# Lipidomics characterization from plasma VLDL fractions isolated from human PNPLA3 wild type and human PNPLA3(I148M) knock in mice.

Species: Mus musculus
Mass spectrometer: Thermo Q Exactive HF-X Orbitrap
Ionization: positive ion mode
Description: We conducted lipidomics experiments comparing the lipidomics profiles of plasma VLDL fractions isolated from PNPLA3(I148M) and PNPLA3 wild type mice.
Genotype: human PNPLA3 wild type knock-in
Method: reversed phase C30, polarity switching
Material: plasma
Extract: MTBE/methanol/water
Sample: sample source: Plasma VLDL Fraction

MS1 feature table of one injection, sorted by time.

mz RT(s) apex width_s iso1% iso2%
341.2044 1536 9.9e4 17 - -
230.1613 1537 2.2e5 18 - -
227.1973 1537 1.8e5 17 - -
239.1611 1537 1.6e5 37 - -
353.2043 1537 1.1e5 9 - -
305.1959 1537 1.1e5 13 - -
225.1814 1538 3.9e5 16 - -
276.1817 1538 1.6e5 16 - -
261.1668 1538 1.6e5 10 - -
296.1829 1538 1.5e5 19 - -
244.0857 1538 1.2e5 13 - -
225.2347 1538 1.2e5 14 - -
296.1912 1538 1.2e5 18 - -
213.0047 1538 9.3e4 17 - -
327.2136 1538 2.8e5 28 - -
314.1931 1538 1.9e5 19 - -
259.1765 1538 1.8e5 19 - -
223.1306 1538 1.1e5 13 - -
313.2343 1538 1.0e5 11 - -
232.1402 1538 9.5e4 14 - -
302.1931 1539 3.1e5 15 - -
228.0735 1539 2.3e5 27 - -
248.1616 1539 1.8e5 15 - -
225.1095 1539 1.6e5 8 - -
333.2760 1539 1.4e5 25 - -
308.1266 1539 1.1e5 14 - -
328.2090 1539 9.5e4 11 - -
419.1160 1539 9.3e4 26 - -
242.1612 1540 4.1e5 25 - -
248.1506 1540 4.1e5 16 - -
294.1671 1540 3.3e5 16 - -
301.1978 1540 2.3e5 16 - -
359.2151 1540 2.1e5 15 - -
214.0500 1540 1.3e5 28 - -
242.0796 1540 1.1e5 48 - -
241.1225 1540 1.0e5 11 - -
246.1693 1540 9.7e4 12 - -
227.0905 1541 4.4e5 21 - -
212.1139 1541 1.4e5 26 - -
306.1672 1541 1.3e5 15 - -
242.0453 1541 1.1e5 40 - -
204.0553 1541 1.1e5 16 - -
208.1555 1541 1.0e5 24 - -
231.0634 1541 1.0e5 16 - -
237.1461 1541 1.0e5 24 - -
377.2650 1541 9.5e4 6 - -
247.0497 1542 2.5e5 32 - -
399.2443 1544 2.1e5 15 - -
294.1109 1545 3.7e5 20 - -
316.0016 1545 2.7e5 22 - -
353.1237 1545 1.6e5 22 - -
418.8798 1545 1.0e5 24 - -
248.1057 1547 4.5e5 19 - -
351.1284 1547 3.6e5 25 - -
250.1037 1547 2.0e5 17 - -
226.0498 1547 1.2e5 35 - -
255.9441 1547 1.0e5 17 - -
220.0697 1548 2.6e5 16 - -
296.1093 1548 1.6e5 22 - -
376.1640 1549 1.1e5 20 - -
296.9706 1549 2.8e5 26 - -
323.9315 1549 2.0e5 24 - -
350.8923 1549 9.7e4 25 - -
224.0679 1560 1.5e5 51 - -
223.0149 1565 1.5e5 21 - -
291.0573 1571 1.1e5 44 - -
371.1699 1578 1.3e5 51 - -
417.1755 1583 2.2e5 44 - -
227.0100 1596 1.1e5 139 - -
